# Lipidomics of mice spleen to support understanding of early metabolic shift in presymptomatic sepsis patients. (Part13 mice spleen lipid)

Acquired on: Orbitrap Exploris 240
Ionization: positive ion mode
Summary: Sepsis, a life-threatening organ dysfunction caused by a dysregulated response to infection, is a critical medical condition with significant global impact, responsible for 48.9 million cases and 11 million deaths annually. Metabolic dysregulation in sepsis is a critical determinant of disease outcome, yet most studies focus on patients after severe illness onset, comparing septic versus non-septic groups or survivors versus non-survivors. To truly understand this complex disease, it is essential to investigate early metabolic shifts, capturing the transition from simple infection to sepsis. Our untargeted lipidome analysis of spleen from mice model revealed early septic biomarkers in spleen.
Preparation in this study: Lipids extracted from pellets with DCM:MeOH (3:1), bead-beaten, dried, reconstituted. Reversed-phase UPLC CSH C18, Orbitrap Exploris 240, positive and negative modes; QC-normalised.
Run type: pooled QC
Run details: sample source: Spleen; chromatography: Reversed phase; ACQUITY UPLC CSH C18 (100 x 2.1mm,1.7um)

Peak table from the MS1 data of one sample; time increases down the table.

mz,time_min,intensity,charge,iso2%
991.184,12.09,1.5e6,1,37
782.569,12.09,5.1e5,1,-
966.313,12.11,7.4e5,-,-
952.198,12.11,5.7e5,1,32
936.270,12.12,1.2e6,1,68
1011.250,12.12,1.0e6,-,-
1010.250,12.12,7.9e5,-,-
964.301,12.13,7.1e5,1,-
1009.165,12.14,1.6e6,-,-
712.289,12.14,5.2e5,-,-
784.582,12.15,6.2e5,1,-
967.317,12.16,5.7e5,-,-
1075.232,12.18,1.8e6,1,27
1105.264,12.18,7.9e5,-,-
1100.266,12.21,4.3e6,1,99
1072.234,12.21,2.7e6,1,88
1010.166,12.21,9.2e5,1,44
1086.249,12.23,1.3e6,1,86
1148.308,12.23,9.5e5,1,105
744.261,12.23,5.5e5,-,-
740.266,12.25,3.1e6,1,47
1134.254,12.26,5.2e6,1,108
1157.183,12.26,6.2e5,1,-
1151.306,12.26,6.1e5,1,-
1253.282,12.26,5.8e5,-,-
1176.294,12.27,5.5e5,1,102
610.221,12.28,3.6e6,1,39
1162.285,12.28,1.3e6,1,104
1190.316,12.30,2.0e6,1,-
622.221,12.33,6.3e5,-,-
837.257,12.34,7.8e5,-,-
835.259,12.37,1.6e6,-,-
834.259,12.41,2.2e6,-,-
836.258,12.42,1.4e6,-,-
776.231,12.45,6.9e5,1,70
938.285,12.46,3.2e6,1,88
1011.327,12.46,1.8e6,1,48
1010.326,12.46,1.6e6,-,-
670.262,12.47,3.8e6,-,-
672.261,12.47,7.1e5,1,-
906.315,12.48,9.9e5,-,-
833.652,12.48,8.0e5,-,-
1075.234,12.49,1.2e6,-,-
942.286,12.50,1.1e6,-,-
944.308,12.50,5.7e5,-,-
669.263,12.51,5.7e6,-,-
790.624,12.51,2.3e6,-,-
754.575,12.51,2.0e6,1,-
671.263,12.51,1.7e6,-,-
268.978,12.51,1.5e6,-,-
877.274,12.51,7.8e5,-,-
810.598,12.51,6.6e5,-,-
225.043,12.51,6.3e5,-,-
1067.134,12.51,5.7e5,-,-
892.480,12.51,5.7e5,-,-
1028.178,12.51,5.1e5,-,-
355.070,12.52,2.8e6,-,-
893.389,12.52,2.0e6,-,-
1104.263,12.52,2.0e6,-,-
894.389,12.52,2.0e6,-,-
937.345,12.52,1.7e6,1,-
919.309,12.52,1.6e6,-,-
728.558,12.52,1.6e6,1,20
933.324,12.52,1.5e6,-,-
285.010,12.52,1.2e6,-,-
1086.247,12.52,9.6e5,1,-
1066.136,12.52,5.3e5,-,-
223.078,12.54,7.6e5,-,-
202.078,12.55,6.1e6,-,-
816.215,12.55,3.0e6,-,-
818.212,12.55,1.3e6,1,-
894.148,12.55,9.8e5,-,-
1029.176,12.55,6.4e5,1,-
878.277,12.55,6.1e5,1,-
1050.155,12.55,5.1e5,-,-
934.346,12.56,4.8e6,1,65
815.213,12.56,3.3e6,-,-
299.062,12.56,2.7e6,1,-
1073.238,12.56,1.9e6,1,-
359.028,12.56,1.8e6,1,19
915.230,12.56,1.7e6,1,32
356.070,12.56,1.3e6,-,-
203.086,12.56,1.2e6,-,-
907.313,12.56,9.1e5,1,-
308.026,12.56,7.8e5,-,-
223.328,12.56,6.0e5,-,-
281.051,12.56,5.7e5,-,-
1100.266,12.57,4.9e6,1,87
1072.235,12.57,1.8e6,-,-
1105.265,12.57,1.0e6,-,-
894.445,12.57,9.2e5,-,-
429.089,12.57,8.7e5,-,-
832.241,12.57,6.3e5,-,-
1076.234,12.57,6.0e5,-,-
415.037,12.57,5.4e5,-,-
791.625,12.57,5.3e5,-,-
817.214,12.58,2.1e6,-,-
203.081,12.58,7.7e5,-,-
918.312,12.58,7.2e5,-,-
1065.136,12.58,6.7e5,-,-
